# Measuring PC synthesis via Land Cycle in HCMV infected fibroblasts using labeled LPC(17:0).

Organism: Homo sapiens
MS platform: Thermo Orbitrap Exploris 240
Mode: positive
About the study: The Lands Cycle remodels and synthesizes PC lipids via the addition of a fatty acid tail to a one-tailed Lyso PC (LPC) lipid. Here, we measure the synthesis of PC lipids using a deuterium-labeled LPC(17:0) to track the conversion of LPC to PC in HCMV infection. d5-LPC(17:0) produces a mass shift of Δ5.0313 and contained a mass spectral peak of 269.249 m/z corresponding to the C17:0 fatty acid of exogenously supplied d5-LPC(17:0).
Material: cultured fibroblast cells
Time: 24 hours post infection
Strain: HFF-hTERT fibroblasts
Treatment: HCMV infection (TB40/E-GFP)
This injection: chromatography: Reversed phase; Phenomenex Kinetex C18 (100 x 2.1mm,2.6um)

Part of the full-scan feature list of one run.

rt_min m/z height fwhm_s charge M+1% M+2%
4.28 1406.3556 9.5e4 17 1 115 57
4.29 555.2914 9.7e4 18 - - -
4.29 540.2394 5.9e4 11 - - -
4.32 372.1594 1.2e5 18 - - -
4.32 547.2601 7.9e4 23 - - -
4.33 520.3400 1.8e5 23 - - -
4.33 390.1702 1.0e5 16 - - -
4.33 233.1325 5.9e4 15 - - -
4.34 399.3580 1.3e5 19 - - -
4.34 548.3345 8.6e4 21 - - -
4.34 299.2580 6.1e4 21 - - -
4.35 1172.2929 3.8e5 17 - - -
4.35 572.3348 3.2e5 21 1 40 -
4.35 360.3626 1.7e5 18 1 29 -
4.35 400.3422 1.4e5 22 1 28 -
4.35 644.4945 1.3e5 13 - - -
4.35 508.3397 1.2e5 16 - - -
4.35 688.5206 8.3e4 13 - - -
4.35 732.5473 5.7e4 16 1 72 -
4.36 273.0910 5.2e5 19 1 24 -
4.36 554.2879 3.2e5 19 - - -
4.36 296.2948 1.4e5 19 1 28 -
4.36 600.4681 1.2e5 13 1 33 -
4.36 596.3351 1.1e5 20 - - -
4.38 311.1794 2.4e5 20 - - -
4.38 552.2697 1.8e5 20 - - -
4.38 317.1810 6.3e4 14 - - -
4.39 530.2877 4.8e5 19 - - -
4.39 337.1563 1.0e5 15 1 26 -
4.39 639.3982 5.8e4 9 2 108 -
4.39 661.4107 5.8e4 9 - - -
4.40 265.2526 6.5e4 15 - - -
4.41 229.2355 2.9e5 21 - - -
4.41 416.2948 1.4e5 13 1 34 -
4.41 312.1828 7.7e4 18 - - -
4.41 553.2729 6.5e4 14 1 34 -
4.42 512.4157 1.6e5 13 - - -
4.42 531.2909 1.4e5 18 - - -
4.42 574.2519 1.2e5 19 - - -
4.42 576.2696 8.8e4 20 - - -
4.42 617.3848 7.5e4 9 - - -
4.44 570.3556 1.6e5 20 - - -
4.45 595.8732 9.3e4 11 2 49 -
4.46 389.2688 1.0e5 18 - - -
4.46 598.2516 5.8e4 16 - - -
4.47 528.3088 4.8e5 20 1 35 -
4.47 572.2726 1.1e5 16 1 32 -
4.47 595.3726 7.8e4 6 1 58 -
4.47 571.3589 6.0e4 15 - - -
4.47 711.4078 5.7e4 14 - - -
4.48 550.2906 2.1e5 16 1 34 -
4.48 313.2737 1.6e5 26 - - -
4.48 468.3894 1.1e5 13 - - -
4.48 707.4560 1.0e5 10 1 27 -
4.48 519.3251 9.5e4 17 - - -
4.48 617.8863 9.2e4 7 - - -
4.48 498.2567 7.0e4 19 - - -
4.49 346.3316 7.3e4 17 - - -
4.49 485.2729 6.0e4 27 - - -
4.50 387.2896 1.5e5 20 - - -
4.50 556.4419 1.5e5 15 1 35 -
4.50 690.4572 8.6e4 13 1 38 -
4.50 455.2964 7.8e4 13 - - -
4.50 446.4204 5.8e4 19 - - -
4.51 518.3217 3.4e5 18 - - -
4.51 706.4526 2.0e5 13 - - -
4.51 573.3584 1.0e5 8 - - -
4.52 649.4271 1.1e5 17 - - -
4.52 551.3449 6.8e4 6 2 80 -
4.53 580.3610 1.4e5 15 1 37 -
4.53 402.3943 1.3e5 17 - - -
4.53 309.2059 6.3e4 39 - - -
4.54 546.3554 4.8e5 16 1 33 -
4.54 608.3924 3.6e5 15 - - -
4.54 454.2929 2.2e5 18 - - -
4.54 828.2500 1.8e5 11 - - -
4.54 476.2749 1.3e5 16 - - -
4.54 598.3507 1.1e5 18 1 32 -
4.54 431.3843 1.0e5 13 - - -
4.55 594.3767 1.9e5 18 1 33 -
4.55 525.3381 1.1e5 14 - - -
4.55 573.8601 7.2e4 10 - - -
4.55 834.2085 6.4e4 11 - - -
4.57 1362.3295 3.8e5 14 1 78 36
4.57 1367.2858 1.1e5 16 1 92 44
4.57 363.3105 8.7e4 12 - - -
4.57 380.3371 8.4e4 13 - - -
4.57 529.3317 6.2e4 13 - - -
4.58 648.4236 3.2e5 24 - - -
4.58 609.3961 1.4e5 14 - - -
4.58 833.2059 1.1e5 10 - - -
4.58 426.3578 1.0e5 16 1 19 -
4.58 829.2533 8.9e4 11 - - -
4.59 365.1935 1.7e5 11 1 23 -
4.59 424.3633 1.2e5 13 - - -
4.60 336.3261 1.3e5 14 - - -
4.60 321.2401 8.7e4 25 - - -
4.60 952.5776 7.2e4 9 1 62 -
4.60 364.2926 6.2e4 14 - - -
4.61 524.3348 3.5e5 15 - - -
4.61 251.0468 2.6e5 12 - - -
4.61 498.3459 2.5e5 18 1 16 -
4.61 556.3037 1.4e5 15 - - -
4.61 908.5519 7.6e4 9 1 77 -
4.62 343.2116 2.5e5 11 - - -
4.62 281.2474 8.1e4 20 - - -
4.62 578.4372 7.4e4 8 - - -
4.65 339.2894 4.5e5 15 1 25 -
4.65 363.2895 1.9e5 16 - - -
4.65 269.1383 1.3e5 9 - - -
4.65 624.3201 7.6e4 14 - - -
4.65 213.0369 6.7e4 10 - - -
4.66 504.3086 6.3e5 14 1 30 -
4.66 358.3680 2.8e5 15 1 29 -
4.66 444.3319 1.8e5 9 1 28 -
4.66 319.2843 1.5e5 11 - - -
4.66 394.3531 1.1e5 16 1 23 -
4.66 606.3767 9.6e4 16 - - -
4.67 820.4995 7.8e4 9 - - -
4.67 602.3386 6.6e4 11 - - -
4.67 592.2597 6.1e4 15 - - -
4.68 622.4081 3.0e5 19 1 35 -
4.68 275.2580 1.0e5 11 - - -
4.68 312.3625 8.8e4 12 - - -
4.68 285.2424 6.3e4 16 - - -
4.69 584.3276 1.2e5 13 1 28 -
4.69 607.4576 1.1e5 5 2 54 -
4.69 377.3263 7.0e4 18 - - -
4.70 524.3611 2.9e5 14 - - -
4.70 623.3168 2.6e5 13 - - -
4.70 303.2319 2.5e5 11 1 21 -
4.70 620.3923 2.5e5 13 1 33 -
4.70 241.0682 2.1e5 13 - - -
4.70 551.3547 1.8e5 11 - - -
4.70 574.3502 1.6e5 12 1 38 -
4.70 438.3790 1.6e5 28 1 28 -
4.70 637.4274 1.4e5 12 - - -
4.70 532.3035 1.4e5 12 1 46 -
4.70 614.4838 1.3e5 13 - - -
4.70 658.5097 1.2e5 9 1 26 -
4.70 645.2988 1.1e5 11 1 25 -
4.70 652.4186 1.1e5 11 1 41 -
4.70 864.5254 1.0e5 6 1 56 -
4.70 333.2999 8.8e4 30 - - -
4.70 702.5365 8.5e4 9 - - -
4.70 586.2429 8.3e4 10 - - -
4.70 572.4366 8.1e4 15 - - -
4.71 601.3348 1.8e5 13 - - -
4.71 341.3049 1.6e5 15 - - -
4.71 1020.2916 1.3e5 8 1 58 -
4.71 635.4114 1.1e5 11 - - -
4.71 1554.3717 9.7e4 11 1 136 58
4.71 389.3051 8.9e4 13 - - -
4.71 776.4735 5.9e4 10 - - -
4.72 583.3243 3.8e5 13 - - -
4.74 634.4079 2.8e5 13 - - -
4.74 352.3210 9.8e4 13 - - -
4.74 572.3713 9.1e4 14 - - -
4.75 550.3504 5.0e5 13 - - -
4.75 636.4238 3.2e5 14 - - -
4.76 552.3061 1.2e5 13 1 36 -
4.78 508.3035 2.6e5 11 - - -
4.78 526.4313 1.6e5 11 - - -
4.78 400.3787 7.4e4 11 - - -
4.79 530.3240 2.4e5 13 1 32 -
4.79 430.3891 2.4e5 12 - - -
4.79 666.4343 2.3e5 9 1 35 10
4.79 570.4575 1.3e5 16 - - -
4.79 367.2843 1.2e5 11 1 33 -
4.79 372.2898 8.7e4 11 1 33 -
4.79 289.2526 8.1e4 13 - - -
4.79 325.1587 7.9e4 9 - - -
4.80 482.4052 1.4e5 23 - - -
4.80 548.2959 8.0e4 15 - - -
4.81 511.3589 8.4e4 11 - - -
4.81 509.3069 8.1e4 11 - - -
4.82 548.3715 1.4e5 18 1 37 -
4.82 431.3928 7.2e4 9 - - -
4.82 350.3265 7.1e4 26 - - -
4.82 636.4786 7.0e4 5 - - -
4.82 661.4917 5.7e4 11 - - -
4.83 344.3160 2.2e5 12 - - -
4.83 698.4606 1.8e5 10 - - -
4.83 355.2820 1.6e5 12 1 22 -
4.83 638.4029 6.9e4 22 - - -
4.83 350.2778 5.6e4 11 - - -
4.84 526.3147 1.8e5 29 1 36 -
4.86 506.3245 1.0e5 11 - - -
4.88 280.2635 2.4e5 13 - - -
4.88 420.3321 2.0e5 9 - - -
4.88 699.4641 8.2e4 11 - - -
4.89 510.3554 2.8e5 12 - - -
4.89 480.3449 1.1e5 13 - - -
4.90 438.2979 1.5e5 12 1 28 -
4.91 283.2631 2.1e5 14 - - -
4.91 556.3972 8.2e4 11 - - -
4.91 760.5789 6.3e4 8 - - -
4.92 237.2213 8.8e4 19 - - -
4.92 300.2896 7.8e4 9 - - -
4.93 662.4393 3.1e5 16 1 38 -
4.93 482.3607 2.2e5 11 1 34 -
4.93 660.4237 1.1e5 12 - - -
4.93 263.2369 1.0e5 29 1 23 -
4.93 716.5522 9.9e4 8 1 52 -
4.93 678.4344 8.2e4 12 1 41 -
4.93 692.4498 8.1e4 10 - - -
4.93 672.4221 6.2e4 11 - - -
4.93 531.4077 6.2e4 13 - - -
4.93 704.4484 6.0e4 18 - - -
4.94 343.1693 7.1e4 10 - - -
4.94 477.2635 5.8e4 6 - - -
4.95 725.4793 7.3e4 11 - - -
4.96 672.5256 1.5e5 9 1 40 -
4.96 428.3734 1.2e5 10 1 25 -
4.99 628.4991 1.9e5 8 1 42 -
4.99 689.4921 9.0e4 4 2 70 -
5.00 259.2418 4.1e5 9 1 25 -
5.00 724.4763 1.7e5 8 - - -
5.00 381.2976 1.4e5 9 - - -
5.00 654.4343 1.2e5 21 - - -
5.00 464.3135 1.1e5 14 1 30 -
5.00 536.3710 9.0e4 11 - - -
5.00 870.2964 6.6e4 4 - - -
5.01 508.3759 3.0e5 9 - - -
5.01 584.4730 2.8e5 6 1 38 -
5.01 694.4653 2.6e5 9 1 45 -
5.01 700.4579 1.9e5 7 - - -
5.01 758.5565 1.9e5 6 1 55 -
5.01 674.4394 1.8e5 11 - - -
5.01 287.2370 1.5e5 13 - - -
5.01 574.3867 1.3e5 11 - - -
5.01 382.4407 1.1e5 4 - - -
5.01 667.4788 1.0e5 4 2 94 -
5.01 555.3248 8.9e4 9 - - -
5.01 674.5024 7.1e4 6 - - -
5.01 434.3394 6.5e4 13 - - -
5.01 279.0933 6.3e4 4 - - -
5.01 327.2299 6.2e4 9 - - -
5.01 545.3108 6.1e4 3 - - -
5.01 442.2281 5.9e4 23 - - -
5.02 305.2475 7.9e5 10 1 26 -
5.02 279.2486 3.4e5 9 - - -
5.02 645.4653 1.5e5 3 - - -
5.02 406.3681 1.1e5 9 - - -
5.02 501.3976 6.5e4 12 - - -
5.02 730.4634 6.5e4 5 - - -
5.02 308.2561 5.7e4 9 - - -
5.03 324.3261 2.1e5 9 - - -
5.04 374.3628 3.2e5 11 - - -
5.04 679.4179 2.8e5 6 1 46 -
5.04 622.4079 2.5e5 8 1 37 -
5.04 509.3794 1.2e5 8 - - -
5.04 560.5035 7.6e4 4 - - -
5.04 254.2480 6.0e4 13 - - -
5.04 531.2717 5.8e4 6 - - -
5.06 554.3217 2.1e5 9 - - -
5.06 391.3206 1.4e5 8 - - -
5.06 668.4493 1.3e5 8 - - -
5.06 576.3034 1.1e5 8 1 54 -
5.06 340.2161 6.9e4 10 - - -
5.06 635.4097 6.0e4 4 - - -
5.06 419.2430 5.9e4 11 - - -
5.07 532.3396 4.8e5 9 1 43 -
5.07 540.4468 2.8e5 9 1 32 -
5.07 533.5015 2.5e5 8 1 44 -
5.07 601.4394 1.6e5 4 2 75 -
5.07 701.4604 8.9e4 11 - - -
5.07 357.3840 6.7e4 9 - - -
5.08 427.3893 3.1e5 8 1 25 -
5.08 500.3944 2.4e5 13 - - -
5.08 475.2972 1.2e5 13 - - -
5.08 623.4523 9.2e4 6 2 67 -
5.08 724.4103 9.1e4 4 - - -
5.08 580.3607 8.9e4 4 - - -
5.08 323.2559 7.7e4 8 - - -
5.08 675.4429 7.1e4 7 - - -
5.08 325.3292 6.4e4 7 - - -
5.08 462.1467 5.8e4 15 - - -
5.09 326.3054 5.0e5 8 1 22 -
5.09 738.4259 3.4e5 6 1 40 -
5.09 496.4208 2.1e5 8 - - -
5.09 818.6202 9.5e4 4 - - -
5.09 726.4922 8.6e4 7 - - -
5.09 375.3663 8.1e4 11 - - -
5.09 479.3934 7.7e4 5 - - -
5.09 636.4596 7.3e4 6 - - -
5.09 325.2138 7.2e4 11 - - -
5.09 377.2662 7.1e4 11 - - -
5.09 506.3603 6.9e4 11 - - -
5.09 513.4151 6.6e4 4 - - -
5.09 586.4519 6.1e4 15 - - -
5.10 314.3054 1.9e5 9 - - -
5.10 659.2870 1.6e5 6 - - -
5.10 409.3787 1.5e5 7 - - -
5.10 348.2746 1.2e5 8 - - -
5.10 376.3186 9.4e4 9 - - -
5.10 399.3082 6.6e4 6 - - -
5.11 508.3398 1.9e5 10 - - -
5.11 505.3094 1.8e5 9 1 20 -
5.11 539.5511 1.3e5 9 - - -
5.11 774.5943 1.1e5 6 - - -
5.11 538.1625 7.3e4 12 - - -
5.11 601.5233 5.8e4 11 - - -
5.11 348.2872 5.7e4 9 - - -
5.12 354.3367 2.4e5 8 1 28 -
5.12 336.3261 1.3e5 8 - - -
5.12 579.4265 1.2e5 5 2 82 -
5.12 455.4569 1.1e5 6 - - -
5.12 557.4131 8.7e4 6 2 85 -
5.12 320.2584 8.6e4 9 - - -
5.12 368.3353 5.7e4 8 - - -
5.13 560.3348 1.0e5 8 - - -
5.13 552.3036 5.8e4 4 - - -
5.14 535.3968 7.0e5 14 1 36 -
5.14 546.3528 4.7e5 8 1 23 -
5.14 268.2635 1.9e5 11 - - -
5.14 367.3211 1.0e5 8 - - -
5.14 692.4498 7.6e4 8 - - -
5.14 509.3431 5.8e4 4 - - -
5.15 504.3060 7.0e5 8 - - -
5.15 526.2881 3.3e5 8 1 31 -
5.15 730.5675 1.4e5 5 - - -
5.15 701.2546 6.0e4 3 - - -
5.16 397.3313 2.2e5 14 1 27 -
5.16 686.5410 1.6e5 5 1 33 -
5.16 452.3947 1.5e5 8 1 33 -
5.16 341.2687 1.1e5 11 - - -
5.16 239.2369 5.9e4 8 - - -
5.16 660.4235 5.8e4 4 - - -
5.17 354.2696 3.3e5 8 1 16 -
5.17 600.5195 1.6e5 13 - - -
5.17 367.3320 1.5e5 16 - - -
5.17 379.2626 1.4e5 8 - - -
5.17 702.4707 1.3e5 14 - - -
5.17 752.5073 1.1e5 5 - - -
5.17 417.3364 9.1e4 8 1 42 -
5.17 606.4723 6.2e4 4 - - -
5.18 680.4499 3.3e5 8 1 37 -
5.18 537.5351 1.1e5 6 1 38 -
5.18 401.2446 9.8e4 6 - - -
5.19 682.4656 1.3e5 9 1 59 -
5.20 273.0910 1.6e5 11 1 26 -
5.20 572.4886 1.1e5 11 - - -
5.20 532.4477 1.1e5 13 - - -
5.20 467.3518 1.0e5 6 - - -
5.20 495.3831 9.7e4 5 1 38 -
5.20 247.2420 8.6e4 13 - - -
5.20 563.5512 7.2e4 5 - - -
5.20 688.4545 6.5e4 6 - - -
5.20 537.4033 6.2e4 5 - - -
5.20 340.3937 5.9e4 6 - - -
5.20 337.2718 5.8e4 11 - - -
5.21 331.2843 5.6e5 8 1 18 -
5.21 304.2611 4.5e5 8 1 20 -
5.21 550.3866 4.2e5 9 1 37 8
5.21 704.4864 3.9e5 11 - - -
5.21 642.5151 1.6e5 6 1 43 -
5.21 374.3072 1.3e5 7 1 30 -
5.21 648.4236 1.0e5 8 - - -
5.21 383.3997 8.8e4 8 1 35 -
5.22 265.2526 2.8e5 14 - - -
5.22 457.3287 1.1e5 8 1 44 -
5.24 705.4899 1.6e5 13 - - -
5.24 364.3421 8.8e4 7 - - -
5.24 663.4427 7.5e4 8 - - -
5.24 240.2686 6.7e4 8 - - -
5.25 347.3156 1.1e5 6 - - -
5.25 292.2611 1.1e5 8 1 19 -
5.25 439.3978 6.5e4 7 - - -
5.27 343.1693 1.9e5 11 1 27 -
5.27 598.4888 1.8e5 5 1 42 19
5.27 534.3553 7.6e4 6 - - -
5.27 557.5253 6.6e4 5 - - -
5.27 519.0426 6.1e4 4 - - -
5.28 769.5476 6.4e4 4 2 107 -
5.29 438.3942 1.9e5 9 - - -
5.29 703.5383 1.3e5 10 1 46 -
5.29 665.4582 1.2e5 9 - - -
5.29 708.4814 1.0e5 10 1 57 -
5.29 714.4707 7.6e4 9 1 61 -
5.30 303.2894 2.7e5 7 1 16 -
5.30 706.4658 2.5e5 6 1 35 -
5.30 554.4625 1.7e5 6 1 34 -
5.30 747.5342 1.0e5 4 2 89 -
5.30 680.4770 6.2e4 9 - - -
5.30 374.3264 5.7e4 6 - - -
5.32 696.4812 6.3e5 7 1 41 8
5.32 664.4550 2.9e5 9 - - -
5.32 357.3000 1.5e5 7 1 24 -
5.32 725.5210 1.3e5 5 2 80 -
5.32 339.2894 1.2e5 8 1 23 -
5.32 374.2903 1.1e5 6 - - -
5.33 678.4706 6.3e5 9 1 41 -
5.33 391.3420 3.6e5 8 1 25 -
5.33 379.2820 2.6e5 7 1 25 -
5.34 703.5080 1.5e5 4 2 81 -
5.36 681.4950 2.0e5 4 2 85 -
5.36 510.4365 1.3e5 6 - - -
5.36 636.4235 8.0e4 9 1 31 -
5.37 659.4818 2.7e5 4 2 79 -
